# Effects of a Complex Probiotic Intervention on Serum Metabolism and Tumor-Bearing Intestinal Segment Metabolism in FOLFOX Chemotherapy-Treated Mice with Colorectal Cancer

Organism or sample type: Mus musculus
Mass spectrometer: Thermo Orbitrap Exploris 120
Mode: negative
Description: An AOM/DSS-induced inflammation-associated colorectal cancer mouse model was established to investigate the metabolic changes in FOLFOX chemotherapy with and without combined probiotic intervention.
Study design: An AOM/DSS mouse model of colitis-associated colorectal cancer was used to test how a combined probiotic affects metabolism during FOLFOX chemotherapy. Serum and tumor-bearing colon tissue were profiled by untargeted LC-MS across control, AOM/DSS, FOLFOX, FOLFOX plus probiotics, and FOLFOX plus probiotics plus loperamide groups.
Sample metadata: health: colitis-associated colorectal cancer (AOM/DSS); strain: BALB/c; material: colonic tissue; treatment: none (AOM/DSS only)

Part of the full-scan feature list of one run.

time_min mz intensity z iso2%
0.38 520.289 1.7e6 1 -
0.38 218.045 1.6e6 - -
0.38 488.278 1.5e6 - -
0.38 95.952 1.3e6 - -
0.38 136.991 1.3e6 - -
0.38 179.001 9.4e5 - -
0.38 444.310 9.3e5 - -
0.38 82.954 8.4e5 - -
0.38 181.017 7.9e5 - -
0.38 554.285 7.3e5 - -
0.38 253.199 7.3e5 - -
0.38 253.233 7.2e5 - -
0.38 121.971 6.6e5 - -
0.38 445.152 6.3e5 - -
0.38 329.065 6.2e5 - -
0.38 317.248 6.2e5 - -
0.38 339.198 5.3e5 - -
0.39 225.185 2.3e6 - -
0.39 164.986 2.0e6 - -
0.39 249.185 2.0e6 - -
0.39 397.258 1.7e6 - -
0.39 88.004 1.7e6 - -
0.39 442.243 1.6e6 - -
0.39 116.035 1.5e6 - -
0.39 472.290 1.5e6 - -
0.39 176.071 1.3e6 - -
0.39 474.260 1.1e6 - -
0.39 223.169 9.4e5 - -
0.39 401.289 8.5e5 - -
0.39 171.056 7.9e5 - -
0.39 159.032 7.5e5 - -
0.39 100.004 7.2e5 - -
0.39 206.045 4.7e5 - -
0.39 156.004 4.5e5 - -
0.40 431.209 2.2e6 - -
0.40 382.222 2.1e6 - -
0.40 177.040 2.0e6 - -
0.40 316.133 1.9e6 - -
0.40 309.116 1.7e6 - -
0.40 198.040 1.6e6 - -
0.40 185.154 1.4e6 - -
0.40 240.074 1.2e6 - -
0.40 417.193 1.1e6 - -
0.40 413.162 8.1e5 - -
0.40 86.024 6.8e5 - -
0.40 237.079 5.8e5 - -
0.40 569.276 5.1e5 - -
0.41 307.227 2.2e6 - -
0.41 439.185 1.9e6 - -
0.41 325.273 1.5e6 - -
0.41 484.254 1.5e6 - -
0.41 434.274 9.2e5 - -
0.41 148.040 9.1e5 - -
0.41 255.050 8.6e5 - -
0.41 555.297 8.0e5 - -
0.41 283.271 6.1e5 - -
0.42 261.043 2.2e6 - -
0.42 719.484 2.2e6 - -
0.42 954.561 2.0e6 - -
0.42 525.268 1.9e6 - -
0.42 453.247 1.8e6 1 -
0.42 487.289 1.7e6 - -
0.42 329.017 1.7e6 - -
0.42 409.175 1.5e6 - -
0.42 429.248 1.4e6 - -
0.42 461.274 9.6e5 - -
0.42 369.081 9.6e5 - -
0.42 169.123 7.9e5 - -
0.42 285.242 7.5e5 - -
0.42 457.279 7.4e5 - -
0.42 427.232 5.5e5 - -
0.42 438.269 5.3e5 - -
0.42 682.319 4.1e5 - -
0.43 269.211 2.0e6 1 -
0.43 208.985 1.8e6 - -
0.43 485.238 1.5e6 - -
0.43 175.024 1.2e6 - -
0.43 533.273 9.8e5 - -
0.43 479.264 7.0e5 - -
0.43 265.055 4.5e5 - -
0.43 481.256 3.3e5 - -
0.44 115.003 2.1e6 - -
0.44 239.164 1.9e6 - -
0.44 364.050 1.6e6 - -
0.44 85.029 1.4e6 - -
0.44 187.133 9.7e5 - -
0.44 221.081 8.3e5 - -
0.44 317.138 6.7e5 - -
0.44 210.982 6.6e5 - -
0.44 180.841 6.2e5 - -
0.44 422.217 5.6e5 - -
0.44 269.943 5.3e5 - -
0.44 535.362 5.2e5 - -
0.44 457.331 5.2e5 - -
0.44 217.002 4.5e5 - -
0.44 362.240 3.4e5 - -
0.45 359.045 2.0e6 - -
0.45 311.221 2.0e6 - -
0.45 121.040 1.9e6 - -
0.45 357.047 1.8e6 - -
